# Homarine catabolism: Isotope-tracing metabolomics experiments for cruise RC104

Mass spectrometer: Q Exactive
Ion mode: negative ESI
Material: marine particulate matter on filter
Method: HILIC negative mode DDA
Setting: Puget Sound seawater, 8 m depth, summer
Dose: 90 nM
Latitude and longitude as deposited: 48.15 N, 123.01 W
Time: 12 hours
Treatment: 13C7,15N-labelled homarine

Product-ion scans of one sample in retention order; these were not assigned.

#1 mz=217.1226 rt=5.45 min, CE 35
strong (>30%): 51.9632 61.9873 63.9023 72.8874 79.1081 85.9389 124.8903 126.9039 167.8222

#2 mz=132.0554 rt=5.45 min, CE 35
strong (>30%): 67.0289 91.0289 132.0556
medium (5-30%): 64.0181 65.0133 77.0135 81.0446 93.0001 105.0446

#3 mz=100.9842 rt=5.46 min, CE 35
strong (>30%): 56.9946 58.0286 72.9325 72.9562
medium (5-30%): 72.9537 73.0237 76.9185 98.1286

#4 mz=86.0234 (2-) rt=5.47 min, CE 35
strong (>30%): 86.0234
medium (5-30%): 52.4527 65.6520 66.2897 91.3887 156.0270 169.0671

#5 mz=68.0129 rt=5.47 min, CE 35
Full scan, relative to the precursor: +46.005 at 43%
strong (>30%): 50.0024 68.0129
weak (<5%): 52.6297 58.9258 59.4545 64.1178 65.9972

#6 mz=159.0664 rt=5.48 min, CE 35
strong (>30%): 61.9871 65.0133 78.9176 132.0556 159.0665
medium (5-30%): 74.9925 90.0085 91.0288 93.0526 97.0642 106.0397 113.9251 115.0751 118.0398 118.9408 119.0477
weak (<5%): 59.0126 70.0450 95.9468 104.0598 111.0037 113.0957

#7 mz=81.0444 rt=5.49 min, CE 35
strong (>30%): 81.0445
medium (5-30%): 64.0180 65.0133

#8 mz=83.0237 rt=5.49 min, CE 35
strong (>30%): 83.0238
medium (5-30%): 66.9580

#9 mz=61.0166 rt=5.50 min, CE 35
strong (>30%): 60.9918

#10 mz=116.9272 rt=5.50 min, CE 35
strong (>30%): 116.9273
medium (5-30%): 99.9245
weak (<5%): 71.0491 73.0283 90.0084

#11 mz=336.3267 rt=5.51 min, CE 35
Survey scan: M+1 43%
strong (>30%): 336.3273
medium (5-30%): 274.8809
weak (<5%): 58.0286 70.0489 79.0032 98.9277 181.9450 262.8648 317.8911 318.8874

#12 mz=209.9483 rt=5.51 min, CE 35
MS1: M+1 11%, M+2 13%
strong (>30%): 61.9871 209.9485

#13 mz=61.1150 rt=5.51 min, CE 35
strong (>30%): 60.9918

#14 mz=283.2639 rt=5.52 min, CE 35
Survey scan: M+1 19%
strong (>30%): 283.2642
weak (<5%): 61.9871

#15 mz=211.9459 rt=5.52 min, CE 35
strong (>30%): 63.9612 64.9690 141.0005 146.0965 148.1122
medium (5-30%): 61.9872 92.0493 136.0427 156.0115
weak (<5%): 93.0334

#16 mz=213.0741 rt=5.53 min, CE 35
strong (>30%): 213.0780
medium (5-30%): 63.9612 64.9690 147.0998 149.1155
weak (<5%): 65.9684 66.9647 92.0493 93.0527 94.0367 136.0427 137.0465 141.0005 142.0041 146.0963 148.1122 156.0116 157.0152

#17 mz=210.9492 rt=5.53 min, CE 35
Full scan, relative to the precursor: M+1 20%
strong (>30%): 61.9871 64.9690 210.9493
medium (5-30%): 63.9612 92.0493 136.0427 141.0005 146.0965 148.1122 156.0115
weak (<5%): 62.9841

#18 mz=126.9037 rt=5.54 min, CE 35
strong (>30%): 126.9039

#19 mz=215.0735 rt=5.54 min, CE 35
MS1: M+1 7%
strong (>30%): 215.0735
medium (5-30%): 65.9570 66.9648 143.9997 144.0080 147.0998 149.1154
weak (<5%): 64.9689 92.0493 93.0527 126.9039 138.0385 139.0419 142.9964 156.0664 158.0072 159.0108 160.9600 171.0186 171.1019 172.0033 186.8974

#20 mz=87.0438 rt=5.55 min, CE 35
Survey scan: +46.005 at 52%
strong (>30%): 87.0439
weak (<5%): 62.0434 79.0075 79.0226

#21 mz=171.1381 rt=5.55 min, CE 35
strong (>30%): 171.1382
medium (5-30%): 65.0133 81.0447 89.0132 96.9589 105.0447 127.0754 127.1118 129.0447 130.0399 144.0556
weak (<5%): 79.0249 114.0546 124.8972

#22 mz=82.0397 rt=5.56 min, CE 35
strong (>30%): 82.0397
medium (5-30%): 64.0180 65.9972 66.0085 66.0166
weak (<5%): 50.0118 66.9578

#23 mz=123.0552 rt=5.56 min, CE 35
strong (>30%): 81.0446 123.0552
medium (5-30%): 56.9946 58.0286 64.0181 65.0133 82.0286 82.0397 96.0442

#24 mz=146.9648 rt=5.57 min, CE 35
strong (>30%): 61.9871

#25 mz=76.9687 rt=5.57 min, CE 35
strong (>30%): 76.9688
weak (<5%): 59.9661 59.9841

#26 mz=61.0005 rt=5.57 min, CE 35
strong (>30%): 60.9919

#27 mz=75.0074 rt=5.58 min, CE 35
strong (>30%): 59.9661 75.0075
weak (<5%): 51.0776 56.8805 58.7787 66.1223 67.0746 72.9919

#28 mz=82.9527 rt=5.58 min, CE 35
strong (>30%): 82.9529
medium (5-30%): 66.9580

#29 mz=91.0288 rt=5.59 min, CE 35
strong (>30%): 91.0289
medium (5-30%): 50.0024 59.9660 74.9895
weak (<5%): 52.9760 59.0126 64.0180 65.0133 75.9609

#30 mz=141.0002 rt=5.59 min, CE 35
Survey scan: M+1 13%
strong (>30%): 63.9612 74.9926 141.0005
medium (5-30%): 69.0338

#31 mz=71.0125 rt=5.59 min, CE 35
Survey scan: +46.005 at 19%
strong (>30%): 71.0126
weak (<5%): 54.7431 60.1961 60.8240 63.7005 65.7998

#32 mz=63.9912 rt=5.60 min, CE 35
strong (>30%): 63.9914

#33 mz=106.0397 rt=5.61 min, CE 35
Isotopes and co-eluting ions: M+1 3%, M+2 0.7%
strong (>30%): 106.0398
medium (5-30%): 64.0180 65.0133
weak (<5%): 59.9953 79.0288 80.0628

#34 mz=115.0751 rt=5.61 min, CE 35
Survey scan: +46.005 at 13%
strong (>30%): 115.0752
medium (5-30%): 59.0126 71.0125 71.0490 73.0395 97.0281 97.9300
weak (<5%): 78.8953 104.0948

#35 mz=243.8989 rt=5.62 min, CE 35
strong (>30%): 61.9871
medium (5-30%): 197.9058 243.8991
weak (<5%): 151.9125

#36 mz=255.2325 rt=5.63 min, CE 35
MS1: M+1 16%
strong (>30%): 255.2327

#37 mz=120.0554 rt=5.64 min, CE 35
strong (>30%): 120.0555
medium (5-30%): 61.9871 79.0289
weak (<5%): 56.9734 93.0082

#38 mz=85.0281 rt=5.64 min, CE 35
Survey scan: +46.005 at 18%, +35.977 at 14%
strong (>30%): 68.9551 85.0283
medium (5-30%): 58.0507

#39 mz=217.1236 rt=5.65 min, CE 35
strong (>30%): 91.9901 113.0188 121.0521 126.9038 173.0925

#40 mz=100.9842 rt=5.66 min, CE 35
strong (>30%): 56.9946 58.0286 60.9919 61.9871 74.9927

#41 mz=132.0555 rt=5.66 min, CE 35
strong (>30%): 67.0289 91.0289 105.0445 132.0556
medium (5-30%): 50.0025 65.0133 77.0132 77.0533 81.0446 89.8601 93.0000 127.8263
weak (<5%): 84.9782

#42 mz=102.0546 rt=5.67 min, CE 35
strong (>30%): 61.9871 73.0282 102.0548
weak (<5%): 69.9038 100.0114

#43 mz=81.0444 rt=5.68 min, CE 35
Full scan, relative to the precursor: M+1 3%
strong (>30%): 81.0445
medium (5-30%): 64.0180 65.0133
weak (<5%): 66.9071

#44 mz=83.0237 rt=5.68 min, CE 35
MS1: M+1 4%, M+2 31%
strong (>30%): 83.0238
medium (5-30%): 66.9580

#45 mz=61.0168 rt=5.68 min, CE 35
strong (>30%): 60.9918

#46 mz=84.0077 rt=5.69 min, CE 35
strong (>30%): 51.9017 57.0333 70.0978

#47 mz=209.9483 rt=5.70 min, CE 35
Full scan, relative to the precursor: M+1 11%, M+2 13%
strong (>30%): 61.9871 209.9485

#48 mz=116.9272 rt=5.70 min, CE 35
strong (>30%): 116.9273
medium (5-30%): 99.9245
weak (<5%): 73.0283 90.0084

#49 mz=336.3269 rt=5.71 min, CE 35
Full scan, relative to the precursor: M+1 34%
strong (>30%): 336.3275
weak (<5%): 58.0285 61.9871 73.9052 85.8897 91.1224 144.9747 266.1443 271.2967 274.8809 318.8879

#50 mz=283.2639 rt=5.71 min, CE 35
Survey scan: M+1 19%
strong (>30%): 283.2642

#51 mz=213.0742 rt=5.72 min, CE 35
strong (>30%): 213.0779
medium (5-30%): 63.9612 64.9690 147.0998 149.1154
weak (<5%): 65.9684 66.9648 92.0493 93.0527 136.0427 137.0462 141.0005 142.0040 146.0966 148.1121 156.0115 157.0150

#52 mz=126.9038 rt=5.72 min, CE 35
strong (>30%): 126.9039

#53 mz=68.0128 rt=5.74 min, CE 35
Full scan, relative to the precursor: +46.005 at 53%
strong (>30%): 50.0024 68.0129
weak (<5%): 52.9080 53.7662 58.9279 61.7962 61.7982 62.9593 65.4054 65.9973

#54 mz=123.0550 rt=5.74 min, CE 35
strong (>30%): 81.0446 123.0552
medium (5-30%): 56.9945 58.0287 64.0180 65.0133 82.0287 82.0398 89.9673 90.1182 96.0443 100.9666

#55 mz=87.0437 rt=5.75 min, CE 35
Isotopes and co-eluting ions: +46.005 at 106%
strong (>30%): 87.0439
weak (<5%): 57.9764 63.9097 78.8837 79.0622

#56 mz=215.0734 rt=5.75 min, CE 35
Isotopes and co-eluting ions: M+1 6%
strong (>30%): 215.0736
medium (5-30%): 65.9570 66.9648 143.9997 147.0998 149.1155
weak (<5%): 92.0492 93.0527 126.9038 138.0384 139.0417 142.9963 144.0079 151.1218 153.0912 158.0073 159.0107 171.0191 171.1024 172.0034

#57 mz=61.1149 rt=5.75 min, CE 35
strong (>30%): 60.9918

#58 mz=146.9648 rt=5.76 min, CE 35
strong (>30%): 61.9871

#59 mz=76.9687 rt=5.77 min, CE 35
strong (>30%): 76.9688
weak (<5%): 59.9661 59.9841

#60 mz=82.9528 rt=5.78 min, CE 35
strong (>30%): 82.9528
medium (5-30%): 66.9579

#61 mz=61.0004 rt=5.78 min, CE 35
strong (>30%): 60.9918

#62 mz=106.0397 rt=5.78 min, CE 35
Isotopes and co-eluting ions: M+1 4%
strong (>30%): 106.0398
medium (5-30%): 64.0180 65.0133
weak (<5%): 59.9952 62.9163

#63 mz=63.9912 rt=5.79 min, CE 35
strong (>30%): 63.9913
weak (<5%): 63.9612
